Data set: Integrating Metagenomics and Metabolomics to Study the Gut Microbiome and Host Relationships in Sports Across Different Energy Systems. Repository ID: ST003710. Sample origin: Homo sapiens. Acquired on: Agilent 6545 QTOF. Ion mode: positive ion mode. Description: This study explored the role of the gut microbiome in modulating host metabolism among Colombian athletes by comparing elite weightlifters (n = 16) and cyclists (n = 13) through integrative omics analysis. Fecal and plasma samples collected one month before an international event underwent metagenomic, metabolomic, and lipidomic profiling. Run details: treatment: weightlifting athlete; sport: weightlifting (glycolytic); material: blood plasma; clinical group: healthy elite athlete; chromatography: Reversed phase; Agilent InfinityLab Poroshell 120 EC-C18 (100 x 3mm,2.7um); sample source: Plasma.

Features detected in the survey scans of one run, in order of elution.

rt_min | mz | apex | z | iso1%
15.44 | 805.501 | 3.8e3 | - | -
15.44 | 785.490 | 2.1e3 | - | -
15.44 | 818.663 | 1.6e3 | - | -
15.44 | 839.441 | 1.4e3 | - | -
15.44 | 115.075 | 1.2e3 | - | -
15.44 | 543.401 | 1.1e3 | - | -
15.45 | 496.422 | 7.9e3 | 1 | 35
15.45 | 720.587 | 2.8e3 | - | -
15.45 | 860.614 | 1.5e3 | - | -
15.45 | 349.296 | 1.4e3 | - | -
15.47 | 835.663 | 3.0e3 | - | -
15.47 | 773.550 | 2.8e3 | - | -
15.47 | 59.931 | 1.6e3 | - | -
15.49 | 452.395 | 5.9e3 | 1 | 33
15.49 | 791.607 | 1.6e3 | - | -
15.49 | 304.333 | 1.3e3 | - | -
15.50 | 823.470 | 4.9e3 | 1 | 66
15.50 | 435.368 | 2.9e3 | - | -
15.50 | 262.254 | 1.9e3 | - | -
15.50 | 861.502 | 1.8e3 | - | -
15.50 | 825.655 | 1.6e3 | - | -
15.50 | 326.398 | 1.2e3 | - | -
15.52 | 223.064 | 8.3e3 | - | -
15.52 | 391.343 | 7.5e3 | - | -
15.52 | 355.070 | 6.4e3 | - | -
15.52 | 554.176 | 5.9e3 | - | -
15.52 | 373.100 | 5.0e3 | - | -
15.52 | 264.269 | 4.3e3 | - | -
15.52 | 281.052 | 4.3e3 | - | -
15.52 | 408.369 | 3.6e3 | - | -
15.52 | 803.497 | 2.9e3 | 1 | 78
15.52 | 707.590 | 2.6e3 | - | -
15.52 | 770.519 | 2.0e3 | 1 | 79
15.52 | 848.621 | 1.8e3 | - | -
15.52 | 777.526 | 1.5e3 | - | -
15.52 | 890.530 | 1.3e3 | - | -
15.54 | 347.317 | 6.1e3 | - | -
15.54 | 539.430 | 5.3e3 | - | -
15.54 | 719.579 | 3.4e3 | - | -
15.54 | 841.456 | 2.3e3 | - | -
15.54 | 380.251 | 2.0e3 | - | -
15.54 | 735.611 | 2.0e3 | - | -
15.54 | 776.610 | 1.8e3 | - | -
15.54 | 801.484 | 1.5e3 | - | -
15.55 | 739.517 | 5.1e3 | - | -
15.55 | 469.425 | 2.9e3 | - | -
15.55 | 62.929 | 2.8e3 | - | -
15.55 | 104.107 | 2.7e3 | - | -
15.55 | 328.322 | 2.5e3 | - | -
15.55 | 755.614 | 2.2e3 | - | -
15.55 | 133.101 | 2.1e3 | - | -
15.55 | 700.528 | 1.6e3 | - | -
15.55 | 150.027 | 1.4e3 | - | -
15.55 | 805.661 | 1.3e3 | - | -
15.57 | 468.420 | 5.2e3 | - | -
15.57 | 822.600 | 3.6e3 | - | -
15.57 | 107.086 | 2.7e3 | - | -
15.57 | 755.572 | 2.7e3 | - | -
15.57 | 371.246 | 2.4e3 | - | -
15.57 | 890.498 | 1.4e3 | - | -
15.59 | 501.394 | 3.4e3 | - | -
15.59 | 732.676 | 1.9e3 | - | -
15.59 | 772.035 | 1.8e3 | - | -
15.59 | 533.458 | 1.7e3 | - | -
15.59 | 520.408 | 1.6e3 | - | -
15.59 | 551.468 | 1.2e3 | - | -
15.60 | 372.102 | 7.9e3 | - | -
15.60 | 735.574 | 7.0e3 | 1 | 35
15.60 | 355.071 | 6.5e3 | - | -
15.60 | 718.582 | 6.0e3 | - | -
15.60 | 562.420 | 3.9e3 | 1 | 45
15.60 | 431.387 | 3.5e3 | - | -
15.60 | 405.373 | 2.8e3 | - | -
15.60 | 121.028 | 2.6e3 | - | -
15.60 | 773.653 | 2.5e3 | - | -
15.60 | 121.072 | 2.0e3 | - | -
15.60 | 829.680 | 1.9e3 | - | -
15.60 | 719.537 | 1.9e3 | - | -
15.60 | 789.561 | 1.8e3 | - | -
15.60 | 105.070 | 1.8e3 | - | -
15.60 | 293.175 | 1.6e3 | - | -
15.60 | 149.059 | 1.2e3 | - | -
15.62 | 678.506 | 3.0e3 | - | -
15.62 | 814.571 | 2.9e3 | - | -
15.62 | 77.039 | 2.1e3 | - | -
15.62 | 575.466 | 1.9e3 | - | -
15.62 | 149.045 | 1.7e3 | - | -
15.62 | 283.264 | 1.7e3 | - | -
15.62 | 504.413 | 1.6e3 | - | -
15.62 | 117.092 | 1.4e3 | - | -
15.62 | 801.617 | 1.3e3 | - | -
15.64 | 742.537 | 6.2e3 | 1 | 46
15.64 | 561.414 | 4.8e3 | - | -
15.64 | 827.562 | 2.2e3 | - | -
15.64 | 767.627 | 2.1e3 | - | -
15.64 | 803.570 | 1.5e3 | - | -
15.64 | 826.596 | 1.4e3 | - | -
15.65 | 741.561 | 2.5e3 | - | -
15.65 | 816.625 | 2.4e3 | - | -
15.65 | 800.549 | 2.0e3 | - | -
